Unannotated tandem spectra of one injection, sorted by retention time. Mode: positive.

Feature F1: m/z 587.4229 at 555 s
87.042 27
99.079 45
108.088 55
117.093 100
137.108 39
175.129 95
185.114 25
233.169 57
235.100 24
341.164 31
352.246 34
393.966 27
421.823 22
429.281 30
495.031 27
558.017 60
585.564 22
587.418 59

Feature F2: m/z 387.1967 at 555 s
163.150 4
178.166 7
214.093 7
217.205 7
250.844 7
276.871 5
283.151 6
293.213 7
341.193 7
348.281 6
385.258 33
385.298 7
385.337 7
387.202 100

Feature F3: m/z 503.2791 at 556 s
155.032 10
157.099 8
165.094 7
168.075 7
237.164 7
286.809 7
308.134 9
335.040 8
421.233 8
427.992 6
438.925 6
457.276 7
500.456 9
501.304 10
501.347 20
501.397 9
501.483 14
503.281 100

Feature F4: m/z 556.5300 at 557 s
87.043 25
99.115 35
100.087 35
117.071 27
124.087 100
133.084 33
156.100 34
212.844 31
270.278 77
280.262 41
453.289 28
538.518 62
540.531 27
553.355 26
553.880 32
554.406 79
554.514 26
554.847 35

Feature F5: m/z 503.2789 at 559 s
143.107 5
164.083 6
168.039 4
240.106 7
241.104 5
311.288 6
405.363 5
421.814 6
437.198 5
457.279 9
465.302 6
495.851 4
500.357 10
501.337 11
501.375 9
501.447 5
501.487 8
503.279 100

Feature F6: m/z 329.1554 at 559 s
139.106 4
177.111 7
283.159 13
291.353 6
292.220 6
294.291 4
326.802 5
327.216 6
327.261 5
329.159 100

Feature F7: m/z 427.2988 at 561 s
117.091 8
123.116 8
129.091 6
159.082 5
163.111 7
176.153 8
199.128 8
257.137 6
304.238 6
336.318 6
381.257 5
411.685 9
424.488 4
425.119 5
425.404 8
425.441 6
427.303 100

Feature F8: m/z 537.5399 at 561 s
87.044 7
111.115 7
119.079 12
123.080 7
133.081 6
211.101 8
234.190 9
255.243 7
256.263 12
281.298 17
282.279 100
283.283 23
284.298 8
299.300 23
355.221 13
369.279 8
534.562 13
537.534 71

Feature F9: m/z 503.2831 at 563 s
184.931 6
235.176 6
294.988 5
304.275 5
311.294 5
324.335 5
351.029 7
354.835 8
373.145 5
399.243 9
422.238 5
430.377 5
447.750 8
457.277 7
495.827 5
501.313 10
501.347 7
503.282 100

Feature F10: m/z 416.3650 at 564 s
80.946 12
110.104 7
119.085 32
150.069 8
151.075 100
152.079 8
167.173 9
179.140 8
198.141 10
214.164 10
229.109 6
231.804 8
249.941 7
320.142 7
335.005 6
414.226 12
414.290 8
414.373 9

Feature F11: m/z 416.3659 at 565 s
119.087 4
120.086 3
122.073 11
143.082 5
147.080 5
150.068 15
151.077 49
152.078 12
153.083 4
163.117 4
179.099 3
191.107 15
219.117 4
286.955 4
402.353 4
413.373 4
414.323 8
416.368 100

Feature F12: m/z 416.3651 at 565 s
115.055 3
119.086 3
135.081 3
147.069 3
150.068 17
151.076 69
152.077 7
163.074 3
164.080 3
165.093 5
177.092 9
191.108 22
192.107 4
201.165 3
205.121 3
416.365 100

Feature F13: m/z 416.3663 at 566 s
80.947 2
82.944 4
83.033 2
119.083 8
130.077 2
131.084 3
137.057 4
150.070 4
151.077 50
152.080 6
163.112 2
164.080 4
165.090 6
181.944 3
191.107 16
339.322 3
369.297 3
416.367 100

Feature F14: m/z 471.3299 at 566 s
106.027 6
147.099 5
165.091 5
175.106 4
176.085 6
199.146 6
227.928 4
395.095 5
425.262 4
426.337 5
432.814 5
468.222 4
468.345 5
469.253 5
469.297 6
469.358 6
469.516 5
471.331 100

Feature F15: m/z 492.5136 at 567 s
85.103 4
95.087 4
98.983 13
116.994 5
157.122 5
175.151 4
204.117 5
264.982 5
310.353 5
348.379 4
373.208 3
375.259 6
435.412 4
454.341 6
477.270 4
489.333 6
490.492 5
492.514 100

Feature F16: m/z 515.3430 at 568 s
82.075 62
98.985 100
116.993 66
138.060 75
175.137 64
186.950 57
257.265 57
272.261 41
309.107 50
355.204 50
415.035 57
435.356 45
461.713 46
467.370 59
496.500 64
512.499 68
513.369 46
513.512 84

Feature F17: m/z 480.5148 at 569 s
87.045 13
98.983 16
125.133 5
131.071 7
147.050 4
174.068 5
228.228 4
256.268 9
264.151 4
268.181 4
299.306 8
311.180 4
372.814 4
404.188 6
423.401 4
469.132 8
478.263 4
480.517 100

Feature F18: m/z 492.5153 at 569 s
82.946 4
98.984 18
209.156 4
211.138 6
225.186 8
232.943 5
254.245 4
265.064 6
282.812 5
296.327 3
381.771 4
397.159 3
426.819 4
450.785 4
489.354 6
489.797 3
490.069 4
492.515 100

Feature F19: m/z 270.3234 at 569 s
127.070 83
151.111 79
178.075 72
203.039 83
205.119 100
234.147 90
251.168 76
259.940 96

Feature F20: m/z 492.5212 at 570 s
95.082 4
98.984 11
157.056 3
208.067 3
225.182 7
236.218 3
252.229 3
263.081 5
300.819 4
310.341 4
325.102 4
348.367 3
367.372 4
374.382 3
414.396 6
435.357 6
490.426 7
492.517 100

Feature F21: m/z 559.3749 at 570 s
87.044 24
117.088 9
124.088 31
134.088 9
190.905 9
203.139 9
226.049 10
253.263 10
283.268 8
313.307 8
333.140 9
457.286 10
515.322 15
516.328 9
539.449 8
556.593 9
557.375 31
559.381 100

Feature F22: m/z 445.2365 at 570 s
145.028 3
167.033 5
263.213 4
278.118 4
299.148 4
325.982 5
326.370 10
341.202 4
353.231 8
380.290 4
399.222 5
400.237 9
439.003 4
442.332 4
443.234 3
443.347 24
445.240 100

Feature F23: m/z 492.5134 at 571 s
98.983 14
117.088 5
119.085 7
151.079 6
198.223 7
225.187 5
252.206 7
267.169 7
269.052 9
287.122 7
301.818 5
322.352 5
336.806 5
383.302 5
406.405 5
417.243 5
439.834 6
492.514 100

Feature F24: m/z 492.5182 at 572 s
123.078 4
156.028 4
161.087 7
165.092 4
173.126 4
210.224 4
225.191 3
226.188 6
267.145 4
271.311 8
334.343 7
348.381 6
375.239 4
435.355 7
475.518 8
489.349 9
489.834 4
492.516 100

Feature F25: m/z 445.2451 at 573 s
90.976 6
113.095 5
117.093 6
139.036 6
149.132 8
165.090 11
187.978 5
221.121 6
278.989 4
284.158 4
306.213 4
353.235 6
388.215 3
399.220 5
442.385 6
443.293 29
445.244 100

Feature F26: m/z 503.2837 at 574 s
308.755 5
318.018 4
332.830 4
341.200 5
353.228 4
411.276 5
446.224 4
446.901 6
457.275 5
458.273 4
460.026 4
461.958 5
463.363 4
474.479 5
501.329 9
501.387 13
501.502 5
503.283 100

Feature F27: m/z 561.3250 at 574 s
75.959 8
87.043 11
97.102 7
100.043 8
124.087 9
141.089 7
282.281 28
310.309 24
344.772 6
391.180 6
418.994 6
515.298 22
517.334 8
519.876 13
536.893 6
559.384 97
559.521 11
561.328 100

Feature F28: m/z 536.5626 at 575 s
102.088 9
134.834 8
170.146 10
173.086 7
228.988 10
229.141 8
251.051 10
256.269 9
281.295 23
282.282 100
283.266 7
284.292 8
299.296 10
309.800 8
326.823 7
355.057 7
371.105 8
447.293 7

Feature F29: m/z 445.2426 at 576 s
99.064 5
107.971 7
147.070 5
180.118 3
249.135 3
277.091 3
308.793 6
321.194 4
341.199 5
399.241 6
427.368 6
443.268 7
443.301 6
443.341 22
445.240 100

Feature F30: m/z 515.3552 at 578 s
84.045 6
176.968 5
182.081 5
253.131 6
279.800 6
283.263 4
288.844 5
299.065 7
372.394 6
385.213 5
457.338 5
458.337 4
469.308 5
472.108 5
479.313 5
512.504 11
513.341 9
515.356 100

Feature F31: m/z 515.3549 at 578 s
98.984 5
152.151 4
177.132 5
181.948 13
209.193 4
249.162 5
277.935 4
284.239 4
311.302 4
330.661 4
332.684 5
398.814 4
512.409 6
512.516 4
513.340 6
513.409 7
513.501 8
515.354 100

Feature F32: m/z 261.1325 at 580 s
210.877 5
236.877 8
261.131 100

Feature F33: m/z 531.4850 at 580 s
118.088 6
134.093 5
165.086 5
181.051 5
188.029 7
208.040 7
208.913 7
244.855 5
295.146 7
330.209 5
367.975 6
379.263 5
400.732 5
493.843 6
527.391 6
528.471 5
529.410 6
531.489 100

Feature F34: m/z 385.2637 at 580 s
107.959 13
111.115 17
117.060 23
121.104 14
125.091 17
135.009 16
135.114 16
149.140 11
170.151 16
173.130 12
211.204 19
325.282 14
330.262 19
338.346 41
339.348 15
341.193 65
380.881 11
383.275 100

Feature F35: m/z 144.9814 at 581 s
121.965 100
122.964 5
131.961 13
144.978 13

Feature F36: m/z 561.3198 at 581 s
180.976 4
262.953 5
281.297 5
282.277 14
283.262 4
283.287 5
299.308 9
309.324 9
310.316 18
457.282 6
469.301 5
515.152 6
515.332 9
519.304 6
520.985 7
559.378 63
559.514 16
561.324 100

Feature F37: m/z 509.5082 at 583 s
87.048 9
243.245 8
253.259 9
254.248 90
255.250 19
256.255 9
281.298 17
282.277 83
283.267 8
283.284 13
310.307 29
327.334 10
331.254 9
368.992 8
465.388 10
493.514 11
507.329 9
509.502 100

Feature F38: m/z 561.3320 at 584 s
118.089 5
124.084 5
158.968 5
168.071 4
202.015 4
227.201 5
282.281 4
310.311 14
411.284 5
415.234 8
476.980 6
482.381 5
503.260 7
515.338 12
516.330 6
559.383 82
559.507 21
561.324 100

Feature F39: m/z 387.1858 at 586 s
80.949 31
242.010 19
250.886 17
265.218 16
318.999 14
327.385 14
339.344 16
341.192 51
383.739 11
385.222 19
385.255 100

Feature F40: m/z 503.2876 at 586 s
165.928 3
188.953 5
255.108 6
301.129 4
307.163 5
310.303 4
332.193 5
336.142 2
342.198 5
369.287 4
400.230 4
402.272 4
447.271 3
454.656 8
457.286 15
483.286 3
501.369 7
503.282 100

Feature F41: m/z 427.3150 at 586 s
90.977 100
97.066 48
119.049 54
165.079 48
177.094 35
251.063 50
363.807 54
367.353 46
425.292 58

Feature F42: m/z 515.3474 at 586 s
84.046 8
98.985 5
112.891 5
141.163 6
149.133 4
169.082 4
262.127 4
283.261 6
327.201 6
349.267 5
386.973 4
435.375 7
469.323 4
470.324 5
494.442 5
512.501 7
513.508 9
515.352 100

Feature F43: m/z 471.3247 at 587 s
134.957 3
140.978 6
161.093 5
182.896 5
183.102 4
216.960 4
221.146 3
255.122 3
369.798 4
428.276 3
468.358 4
468.445 5
468.539 3
469.278 3
469.317 7
471.327 100

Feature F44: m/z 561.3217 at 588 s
135.901 4
182.865 4
189.167 3
259.239 3
282.277 8
310.311 17
393.224 4
393.986 4
445.255 4
515.319 14
517.504 3
519.527 3
541.356 5
558.379 5
558.505 4
559.382 63
559.521 19
561.325 100

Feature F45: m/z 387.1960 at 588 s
115.961 4
119.087 5
172.952 3
283.150 5
308.282 4
313.170 3
338.344 4
341.191 9
342.194 3
385.177 5
385.258 21
387.199 100

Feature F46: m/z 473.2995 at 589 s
80.947 6
155.021 6
167.107 5
175.158 8
233.147 6
280.737 5
302.962 4
303.971 5
317.890 5
320.226 4
322.991 4
359.897 6
367.314 7
454.430 5
471.329 100
473.306 38

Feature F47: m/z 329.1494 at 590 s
90.974 100
107.969 89
162.053 45
171.015 53
191.138 71
258.287 63
265.253 63
282.276 53
283.147 71
286.995 66
327.169 47
327.212 63

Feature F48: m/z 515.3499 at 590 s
98.987 5
217.120 2
249.045 3
278.223 3
283.265 9
287.825 3
289.091 2
290.826 5
437.520 4
461.420 3
469.306 4
512.378 7
513.277 2
513.339 7
513.377 8
513.438 3
513.517 4
515.353 100

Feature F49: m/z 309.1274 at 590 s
80.949 11
97.100 5
121.103 10
140.070 9
224.085 5
233.220 5
249.271 11
257.136 6
307.164 5
307.255 9
309.132 100

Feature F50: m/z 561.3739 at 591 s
124.088 5
125.081 5
143.085 5
253.166 6
281.290 6
282.279 21
299.320 7
310.306 14
327.353 8
457.277 11
458.294 5
515.317 22
518.320 7
540.307 6
558.547 5
559.383 100
559.461 5
559.511 30

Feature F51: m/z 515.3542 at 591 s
111.031 3
163.036 6
169.198 3
256.259 3
257.128 5
283.258 4
288.828 4
326.811 3
413.163 3
468.857 3
469.303 3
471.356 3
478.005 3
512.468 6
513.244 4
513.405 9
513.534 4
515.354 100

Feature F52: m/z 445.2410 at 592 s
107.969 6
138.984 5
162.995 5
201.017 8
317.180 7
399.224 12
400.223 13
402.005 5
404.944 4
443.237 7
443.304 42
445.236 100

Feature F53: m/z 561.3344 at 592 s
95.089 13
183.074 6
190.912 5
205.887 7
277.038 5
282.280 10
299.305 8
310.313 11
313.209 7
331.848 5
411.291 5
469.317 5
516.317 7
544.257 5
558.376 7
559.315 5
559.381 100
559.516 38

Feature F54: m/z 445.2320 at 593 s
154.058 29
204.080 25
224.975 24
329.208 18
341.196 33
397.256 18
399.234 28
400.244 26
429.288 33
442.282 18
443.173 38
443.304 64
443.333 100

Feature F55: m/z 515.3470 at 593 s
111.081 53
121.065 35
137.091 60
181.952 67
224.160 32
256.265 32
344.990 46
355.192 37
357.073 39
358.318 47
386.271 44
411.293 46
457.250 47
471.320 40
501.505 33
512.508 96
513.328 100
513.379 63

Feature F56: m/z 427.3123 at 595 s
90.979 100
121.960 46
149.136 70
190.915 50
200.969 37
235.965 39
255.126 35
297.131 52
322.174 57
388.333 37
424.447 37
425.296 80

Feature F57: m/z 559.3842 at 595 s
87.045 10
99.071 4
124.084 9
179.095 5
184.870 5
203.126 4
228.096 4
240.232 4
255.050 5
261.186 10
308.813 4
319.200 4
457.278 6
516.320 8
556.363 5
556.427 6
557.364 11
559.380 100

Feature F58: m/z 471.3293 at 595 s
90.973 5
193.886 8
209.039 5
220.085 4
234.192 4
241.255 5
243.174 4
269.010 5
353.149 4
406.214 4
407.338 5
415.799 7
432.993 4
438.242 4
468.432 6
469.164 5
469.346 5
471.329 100

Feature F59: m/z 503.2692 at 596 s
107.966 45
212.236 42
257.015 38
286.815 37
305.254 53
311.293 42
314.155 40
323.298 40
327.190 50
399.228 47
400.241 47
437.193 78
455.339 55
457.279 100
458.301 57
500.838 45
500.963 43
501.352 67

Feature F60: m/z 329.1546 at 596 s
90.976 11
158.966 6
162.913 10
195.091 7
232.865 11
245.186 5
247.097 6
283.143 12
326.982 5
327.131 4
327.166 6
327.230 8
329.159 100

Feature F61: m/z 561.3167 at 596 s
124.087 11
131.034 5
208.207 8
264.271 5
282.282 7
283.279 5
310.307 5
327.335 5
380.298 5
443.977 5
475.154 4
480.319 4
515.318 21
528.522 5
558.537 6
559.379 100
559.518 33
561.324 74

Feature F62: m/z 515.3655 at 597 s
90.061 84
101.063 68
184.881 68
190.903 100
207.070 87
259.207 58
288.831 68
297.006 58
421.826 53
424.970 63
436.986 71
448.300 53
467.346 53
469.313 74
495.298 71
512.394 82
513.340 89
513.554 84

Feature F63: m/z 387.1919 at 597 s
113.126 5
185.017 3
249.119 4
304.974 4
331.178 5
335.214 3
341.192 11
341.238 3
361.888 3
384.268 3
385.086 4
385.178 3
385.257 34
385.293 12
387.196 100

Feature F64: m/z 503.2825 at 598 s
93.069 5
166.092 2
297.016 3
315.810 3
341.202 3
374.070 4
383.117 4
383.306 3
387.266 5
399.243 4
429.122 4
437.203 4
454.210 2
457.277 10
496.840 3
501.333 11
501.409 4
503.282 100

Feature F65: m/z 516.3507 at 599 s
101.068 89
108.044 54
177.164 86
180.113 80
225.072 57
277.163 94
284.276 69
381.223 83
412.424 86
419.228 57
435.492 54
453.815 91
469.308 100
470.092 66
470.316 94
483.174 54
513.336 80
513.366 54

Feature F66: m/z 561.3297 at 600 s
87.045 3
124.084 3
124.121 4
140.050 3
254.979 4
282.283 3
283.258 4
310.257 4
399.237 3
458.277 3
479.333 5
515.321 12
516.339 4
542.397 4
558.458 3
559.382 76
559.517 33
561.324 100

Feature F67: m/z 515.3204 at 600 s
84.043 60
106.964 47
157.123 71
176.959 44
186.087 49
192.092 56
229.214 56
280.973 42
284.292 84
342.205 56
413.817 100
469.314 71
480.892 100
489.790 49
492.913 76
506.831 53
510.410 56
513.363 82

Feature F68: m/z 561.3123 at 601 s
125.092 5
158.991 8
194.155 5
226.942 6
282.284 12
283.316 6
310.309 16
391.199 7
399.229 5
457.261 4
479.347 5
513.385 7
515.324 23
515.375 5
517.349 5
551.374 5
559.381 100
559.524 43

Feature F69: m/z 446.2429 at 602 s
107.964 13
118.090 22
145.102 14
177.112 11
183.055 13
256.271 13
295.186 25
341.154 15
399.236 36
400.217 13
443.308 15
444.338 17
444.427 15
446.244 100

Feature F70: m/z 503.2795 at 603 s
121.106 6
165.927 7
198.084 5
236.058 4
242.265 4
306.814 4
332.990 4
337.024 4
339.168 7
368.201 4
432.958 4
457.279 15
492.137 6
500.493 6
501.141 5
501.336 20
501.397 5
503.280 100

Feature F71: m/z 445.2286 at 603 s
107.961 30
124.087 18
147.114 23
165.093 20
172.035 19
206.899 23
246.997 17
348.329 35
353.235 15
356.937 23
399.280 22
400.239 100
442.358 16
443.124 23
443.205 26
443.276 85
443.346 87

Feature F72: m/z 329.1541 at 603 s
158.963 7
189.058 6
207.119 10
242.288 6
261.119 7
270.949 9
286.305 10
286.993 5
310.966 6
327.089 7
327.376 8
329.153 100

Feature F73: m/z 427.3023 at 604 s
90.976 10
95.039 3
121.030 4
190.904 4
190.967 4
197.074 3
253.068 3
257.090 3
300.921 3
365.178 3
381.262 4
427.302 100

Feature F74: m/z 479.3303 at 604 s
87.043 35
98.983 100
124.934 19
199.151 16
201.125 16
300.061 12
301.198 26
312.985 19
355.243 22
411.004 15
419.239 20
423.046 28
431.344 17
435.357 19
477.005 16
477.304 20
477.362 14

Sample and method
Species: Homo sapiens
MS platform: maXis impact HD
Run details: method: reverse-phase C18 LC-MS, maXis Impact HD qTOF; material: stool (fecal swab); extract: 90% ethanol-water
Title: American Gut Phase 1 - Metabolomics
Accession: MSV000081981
